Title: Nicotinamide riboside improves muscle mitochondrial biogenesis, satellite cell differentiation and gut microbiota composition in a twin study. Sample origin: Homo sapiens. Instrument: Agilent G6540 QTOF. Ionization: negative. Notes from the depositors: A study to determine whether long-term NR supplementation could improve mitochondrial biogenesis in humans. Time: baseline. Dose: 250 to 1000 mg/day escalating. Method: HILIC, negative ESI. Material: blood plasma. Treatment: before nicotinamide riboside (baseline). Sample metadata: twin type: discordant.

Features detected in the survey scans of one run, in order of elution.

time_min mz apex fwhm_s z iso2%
11.30 772.999 8.8e2 7 1 -
11.30 951.018 8.6e2 6 - -
11.30 192.991 8.5e2 32 - -
11.31 759.010 1.2e3 19 - -
11.31 651.001 1.2e3 28 - -
11.31 454.993 1.2e3 9 - -
11.31 510.993 1.2e3 31 - -
11.31 280.984 1.1e3 3 - -
11.31 769.007 1.1e3 28 - -
11.31 705.000 1.0e3 34 - -
11.31 791.003 1.0e3 27 - -
11.31 981.004 9.7e2 9 - -
11.31 927.003 8.6e2 47 - -
11.31 957.012 8.2e2 34 - -
11.31 1021.008 8.2e2 18 - -
11.32 384.993 1.2e3 10 - -
11.32 646.995 1.1e3 5 - -
11.32 657.000 1.1e3 21 - -
11.32 274.991 9.9e2 12 - -
11.32 260.996 9.6e2 15 - -
11.32 286.979 9.5e2 7 - -
11.32 867.015 8.8e2 6 - -
11.32 556.989 8.3e2 4 - -
11.32 861.002 8.1e2 28 - -
11.33 592.999 1.2e3 34 - -
11.33 302.987 1.2e3 6 - -
11.33 574.999 1.1e3 20 - -
11.33 641.003 1.1e3 14 - -
11.33 825.003 9.9e2 43 - -
11.33 671.007 9.4e2 6 - -
11.33 781.005 9.2e2 26 - -
11.33 895.009 8.9e2 6 - -
11.33 805.006 8.8e2 16 - -
11.33 891.006 8.5e2 45 - -
11.34 412.997 1.2e3 17 - -
11.34 226.994 1.2e3 22 - -
11.34 711.002 1.2e3 41 - -
11.34 544.994 1.2e3 18 - -
11.34 607.000 1.2e3 46 - -
11.34 434.993 1.2e3 6 - -
11.34 362.994 1.0e3 10 - -
11.34 735.003 1.0e3 31 - -
11.34 753.000 8.9e2 7 - -
11.34 835.017 8.0e2 12 - -
11.35 579.000 1.2e3 49 - -
11.35 739.001 1.2e3 27 - -
11.35 487.001 1.2e3 7 - -
11.35 340.994 1.1e3 6 - -
11.35 476.994 1.1e3 28 - -
11.36 632.994 1.2e3 5 - -
11.36 652.993 1.0e3 4 - -
11.36 847.005 9.1e2 23 - -
11.36 865.012 8.5e2 6 - -
11.36 973.009 8.0e2 37 - -
11.37 576.997 1.2e3 53 - -
11.37 777.006 1.2e3 31 - -
11.37 510.997 1.1e3 20 - -
11.37 739.009 9.8e2 7 - -
11.37 286.986 9.6e2 7 - -
11.38 460.996 1.2e3 57 - -
11.38 556.997 1.2e3 43 - -
11.38 757.006 1.1e3 40 - -
11.38 771.005 9.3e2 32 - -
11.39 486.996 1.2e3 23 - -
11.39 492.996 1.2e3 54 - -
11.39 236.981 1.0e3 21 - -
11.39 354.996 9.6e2 8 - -
11.40 312.991 1.1e3 24 - -
11.40 887.004 1.1e3 24 - -
11.40 364.993 1.0e3 6 - -
11.40 701.003 9.9e2 21 - -
11.40 302.995 8.3e2 4 - -
11.41 801.002 1.1e3 20 - -
11.41 601.003 1.0e3 3 - -
11.41 604.994 1.0e3 7 - -
11.41 773.010 9.8e2 8 - -
11.42 304.990 1.2e3 6 - -
11.42 534.992 1.2e3 5 - -
11.42 588.996 1.2e3 37 - -
11.42 272.995 1.1e3 10 - -
11.42 789.005 1.0e3 39 - -
11.42 803.004 1.0e3 23 - -
11.42 182.989 7.9e2 23 - -
11.43 322.998 1.2e3 6 - -
11.43 687.000 1.2e3 69 - -
11.43 380.994 1.2e3 2 - -
11.43 617.000 1.2e3 45 - -
11.43 560.994 1.2e3 6 - -
11.43 700.994 9.6e2 4 - -
11.43 226.992 9.5e2 7 - -
11.44 634.999 1.2e3 45 - -
11.44 620.999 1.1e3 36 - -
11.44 785.003 1.1e3 5 - -
11.44 843.007 1.0e3 53 - -
11.44 865.005 8.4e2 13 - -
11.45 394.984 1.2e3 3 - -
11.45 737.003 1.1e3 81 - -
11.45 316.990 1.1e3 32 - -
11.45 717.008 1.0e3 7 - -
11.45 714.999 9.9e2 12 - -
11.45 753.004 8.7e2 17 - -
11.45 398.992 7.9e2 4 - -
11.46 538.997 1.2e3 28 - -
11.46 725.010 1.2e3 9 - -
11.46 813.010 1.0e3 6 - -
11.46 911.008 8.6e2 34 - -
11.47 684.999 1.1e3 35 - -
11.47 710.994 9.9e2 6 - -
11.47 782.997 8.9e2 9 - -
11.48 474.994 1.2e3 15 - -
11.48 450.992 1.2e3 15 - -
11.48 428.994 1.1e3 37 - -
11.48 653.009 1.0e3 7 - -
11.48 698.996 9.6e2 9 - -
11.48 651.006 9.6e2 5 - -
11.48 801.011 9.4e2 6 - -
11.48 947.008 8.5e2 35 - -
11.48 282.999 8.3e2 17 - -
11.48 851.013 8.1e2 6 - -
11.48 803.010 8.0e2 6 - -
11.48 798.988 7.9e2 6 - -
11.49 526.998 1.2e3 23 - -
11.49 544.991 1.2e3 5 - -
11.49 672.999 1.1e3 24 - -
11.49 302.989 1.1e3 12 - -
11.49 538.995 1.1e3 20 - -
11.49 721.007 9.7e2 21 - -
11.49 744.994 8.5e2 3 - -
11.50 380.999 1.2e3 7 - -
11.50 405.001 1.2e3 15 - -
11.50 354.991 1.1e3 4 - -
11.50 247.000 1.0e3 4 - -
11.50 815.011 9.7e2 15 - -
11.50 829.004 9.5e2 17 - -
11.50 859.002 9.3e2 7 - -
11.50 961.009 9.3e2 22 - -
11.51 430.997 1.2e3 16 - -
11.51 595.002 1.2e3 12 - -
11.51 761.003 1.1e3 43 - -
11.51 306.993 9.2e2 4 - -
11.51 765.013 8.9e2 5 - -
11.51 769.000 8.9e2 9 - -
11.51 797.013 8.2e2 3 - -
11.51 929.000 7.9e2 10 - -
11.52 622.997 1.2e3 43 - -
11.52 772.999 9.4e2 12 - -
11.52 917.006 8.4e2 25 - -
11.53 340.996 1.2e3 13 - -
11.53 693.002 1.2e3 41 - -
11.53 620.998 1.1e3 14 - -
11.53 707.001 1.0e3 32 - -
11.54 384.992 1.2e3 23 - -
11.54 649.000 1.2e3 7 - -
11.54 530.995 1.1e3 6 - -
11.54 729.004 1.1e3 36 - -
11.54 388.992 1.1e3 5 - -
11.54 662.995 1.1e3 9 - -
11.54 259.001 1.0e3 5 - -
11.54 612.995 1.0e3 6 - -
11.54 819.004 9.7e2 46 - -
11.54 366.995 9.7e2 20 - -
11.55 619.002 1.2e3 51 - -
11.55 600.999 1.2e3 39 - -
11.55 694.998 1.1e3 17 - -
11.55 732.999 1.1e3 6 - -
11.55 398.998 1.0e3 13 - -
11.55 288.994 9.9e2 20 - -
11.55 969.009 8.3e2 56 - -
11.56 570.998 1.2e3 26 - -
11.56 290.999 9.5e2 7 - -
11.56 304.995 9.4e2 5 - -
11.56 704.998 8.9e2 5 - -
11.56 860.999 8.5e2 7 - -
11.56 837.006 8.2e2 20 - -
11.57 494.996 1.1e3 14 - -
11.57 699.008 1.0e3 2 - -
11.57 809.002 9.0e2 26 - -
11.58 565.002 1.2e3 9 - -
11.58 414.994 1.2e3 21 - -
11.58 352.996 1.2e3 7 - -
11.58 574.997 1.1e3 8 - -
11.58 899.006 8.3e2 39 - -
11.58 945.005 8.1e2 32 - -
11.59 322.992 1.3e3 4 - -
11.59 364.995 1.0e3 9 - -
11.59 520.991 1.0e3 7 - -
11.59 386.986 8.4e2 4 - -
11.60 529.004 1.1e3 9 - -
11.60 342.991 1.1e3 18 - -
11.60 673.006 1.1e3 7 - -
11.60 362.993 1.0e3 10 - -
11.60 883.006 9.8e2 48 - -
11.60 365.002 9.4e2 5 - -
11.60 893.005 9.1e2 57 - -
11.60 675.004 9.1e2 7 - -
11.60 560.990 9.0e2 7 - -
11.60 266.991 9.0e2 13 - -
11.60 286.985 8.8e2 9 - -
11.60 931.008 8.8e2 68 - -
11.60 979.012 8.1e2 32 - -
11.60 1045.010 8.0e2 20 - -
11.61 558.998 1.2e3 31 - -
11.61 613.003 1.2e3 20 - -
11.61 733.006 1.1e3 6 - -
11.61 677.002 1.0e3 28 - -
11.61 857.005 1.0e3 30 - -
11.61 839.005 9.9e2 68 - -
11.61 742.997 9.9e2 7 - -
11.61 535.004 9.6e2 7 - -
11.61 875.002 8.6e2 12 - -
11.61 895.008 8.5e2 9 - -
11.62 512.997 1.2e3 64 - -
11.62 691.000 1.2e3 20 - -
11.62 701.000 1.0e3 36 - -
11.62 242.988 1.0e3 7 - -
11.62 787.004 1.0e3 31 - -
11.62 909.009 1.0e3 28 - -
11.62 841.002 9.3e2 36 - -
11.62 835.004 9.0e2 48 - -
11.62 310.987 7.9e2 4 - -
11.63 438.995 1.2e3 9 - -
11.63 643.002 1.1e3 41 - -
11.63 672.995 9.1e2 9 - -
11.64 412.996 1.2e3 25 - -
11.64 259.000 1.1e3 14 - -
11.64 692.995 1.1e3 3 - -
11.64 853.014 8.3e2 18 - -
11.65 596.995 1.2e3 18 - -
11.65 683.002 1.1e3 26 - -
11.65 246.999 1.1e3 4 - -
11.65 612.993 1.0e3 9 - -
11.65 224.995 9.0e2 6 - -
11.65 246.984 8.9e2 3 - -
11.65 694.992 8.5e2 12 - -
11.66 404.996 1.1e3 17 - -
11.66 783.005 1.0e3 65 - -
11.66 865.004 8.6e2 6 - -
11.66 850.998 8.2e2 10 - -
11.66 283.001 8.1e2 6 - -
11.66 841.009 8.0e2 13 - -
11.67 366.991 1.0e3 10 - -
11.67 579.003 9.9e2 5 - -
11.67 836.998 9.3e2 17 - -
11.67 879.009 8.7e2 6 - -
11.68 869.007 1.2e3 23 - -
11.68 330.997 1.1e3 29 - -
11.68 478.998 1.1e3 15 - -
11.68 799.003 1.0e3 50 - -
11.68 284.999 8.9e2 3 - -
11.68 937.005 8.7e2 31 - -
11.68 915.004 8.4e2 24 - -
11.69 448.996 1.2e3 41 - -
11.69 658.998 1.1e3 6 - -
11.69 811.003 9.9e2 44 - -
11.70 653.001 1.2e3 34 - -
11.70 784.998 1.1e3 16 - -
11.70 705.006 1.0e3 7 - -
11.70 714.996 1.0e3 7 - -
11.70 813.000 9.5e2 19 - -
11.70 330.982 8.1e2 6 - -
11.71 739.003 1.1e3 23 - -
11.71 364.990 1.1e3 10 - -
11.71 288.995 9.6e2 6 - -
11.71 430.992 9.3e2 6 - -
11.71 925.008 9.2e2 83 - -
11.72 610.998 1.2e3 15 - -
11.72 310.994 9.5e2 30 - -
11.72 759.005 9.4e2 16 - -
11.72 927.007 8.7e2 24 - -
11.73 302.987 1.2e3 10 - -
11.73 543.002 1.2e3 9 - -
11.73 625.001 1.2e3 56 - -
11.73 723.001 1.2e3 56 - -
11.73 442.993 1.1e3 18 - -
11.73 593.004 1.0e3 9 - -
11.73 602.992 9.8e2 7 - -
11.73 801.002 8.5e2 20 - -
11.73 328.995 8.4e2 6 - -
11.73 192.991 8.0e2 22 - -
11.74 390.995 1.2e3 10 - -
11.74 478.992 1.1e3 13 - -
11.74 727.004 1.1e3 18 - -
11.74 549.004 1.1e3 9 - -
11.74 663.002 1.1e3 42 - -
11.74 664.996 1.0e3 6 - -
11.74 113.989 8.2e2 22 - -
11.75 678.998 1.1e3 7 - -
11.75 939.009 9.4e2 26 - -
11.75 328.991 8.6e2 7 - -
11.76 582.997 1.2e3 22 - -
11.76 230.987 1.1e3 8 - -
11.76 662.998 1.0e3 8 - -
11.76 354.991 1.0e3 4 - -
11.76 891.008 9.6e2 23 - -
11.76 814.998 9.2e2 8 - -
11.76 775.003 8.9e2 18 - -
11.76 282.996 8.8e2 15 - -
11.76 808.996 8.2e2 6 - -
11.76 941.006 8.2e2 39 - -
11.77 236.980 1.2e3 10 - -
11.77 717.000 1.1e3 23 - -
11.77 581.003 1.1e3 4 - -
11.77 923.007 1.1e3 47 - -
11.77 659.004 1.1e3 32 - -
11.77 803.006 1.1e3 39 - -
11.77 833.004 1.0e3 25 - -
11.77 290.997 1.0e3 7 - -
11.77 887.008 9.4e2 34 - -
11.77 871.004 9.4e2 32 - -
11.78 386.995 1.2e3 15 - -
11.78 398.995 1.1e3 11 - -
11.78 647.001 1.1e3 19 - -
11.78 876.997 1.0e3 9 - -
11.78 821.006 9.2e2 59 - -
11.78 895.013 8.1e2 6 - -
11.78 266.990 8.0e2 10 - -
11.79 755.004 1.2e3 53 - -
11.79 676.996 1.0e3 13 - -
11.79 666.999 9.9e2 17 - -
11.79 903.006 8.5e2 27 - -
11.80 250.995 1.2e3 5 - -
11.80 474.999 1.2e3 13 - -
11.80 565.003 1.1e3 4 - -
11.80 709.004 1.1e3 61 - -
11.80 707.006 1.0e3 7 - -
11.80 320.998 1.0e3 15 - -
11.80 767.002 1.0e3 29 - -
11.80 304.996 9.0e2 15 - -
11.80 1043.004 8.1e2 10 - -
11.81 579.001 1.2e3 18 - -
11.81 728.998 1.0e3 26 - -
11.81 847.002 1.0e3 34 - -
11.81 841.014 9.5e2 7 - -
11.81 905.007 9.1e2 51 - -
11.81 386.988 8.6e2 4 - -
11.81 836.998 8.2e2 4 - -
11.81 864.999 8.0e2 6 - -
11.82 711.004 1.2e3 48 - -
11.82 713.001 1.2e3 59 - -
11.82 845.004 1.1e3 43 - -
11.82 791.002 9.6e2 6 - -
11.82 256.985 9.5e2 6 - -
11.82 289.000 8.7e2 6 - -
11.82 683.003 8.5e2 5 - -
11.82 254.988 8.3e2 15 - -
11.82 879.003 8.1e2 13 - -
11.84 665.001 1.2e3 51 - -
11.84 442.994 1.2e3 31 - -
11.84 555.003 1.1e3 5 - -
11.84 457.002 1.1e3 7 - -
11.84 805.003 9.9e2 29 - -
11.84 742.994 9.9e2 9 - -
11.84 224.997 9.0e2 35 - -
11.84 919.008 8.8e2 64 - -
11.84 284.998 8.8e2 6 - -
11.84 959.008 8.0e2 36 - -
11.85 484.992 1.0e3 12 - -
11.85 743.006 1.0e3 12 - -
11.85 861.004 9.1e2 48 - -
11.85 1043.015 9.0e2 9 - -
11.86 510.996 1.1e3 17 - -
11.86 693.002 1.0e3 15 - -
11.86 494.991 9.4e2 6 - -
11.86 765.009 8.7e2 9 - -
11.86 983.011 8.7e2 20 - -
11.86 242.988 8.6e2 7 - -
11.87 651.001 1.2e3 21 - -
11.87 699.001 1.1e3 26 - -
11.87 933.010 9.3e2 24 - -
11.87 837.005 9.1e2 23 - -
11.87 735.005 8.6e2 13 - -
11.87 951.005 8.1e2 11 - -
11.88 488.991 1.3e3 6 - -
11.88 290.998 9.5e2 5 - -
11.88 240.992 9.0e2 18 - -
11.89 499.001 1.1e3 7 - -
11.89 548.995 1.1e3 2 - -
11.89 777.002 1.1e3 7 - -
11.89 652.998 1.0e3 13 - -
11.89 705.007 9.9e2 4 - -
11.89 897.005 9.8e2 10 - -
11.89 779.008 9.1e2 10 - -
11.89 943.009 8.0e2 70 - -
11.90 302.990 1.2e3 13 - -
11.90 771.004 1.1e3 26 - -
11.90 873.006 8.7e2 39 - -
11.91 780.998 1.2e3 17 - -
11.91 748.999 1.1e3 19 - -
11.91 250.992 1.0e3 13 - -
11.91 713.010 9.3e2 4 - -
11.91 527.001 9.1e2 7 - -
11.91 274.991 8.7e2 13 - -
11.91 272.997 8.6e2 11 - -
11.92 119.036 9.6e2 13 - -
11.92 925.000 8.9e2 4 - -
11.92 991.011 8.2e2 21 - -
11.92 176.999 8.0e2 8 - -
11.93 338.992 1.2e3 7 - -
11.93 404.999 1.1e3 10 - -
11.93 536.995 1.0e3 4 - -
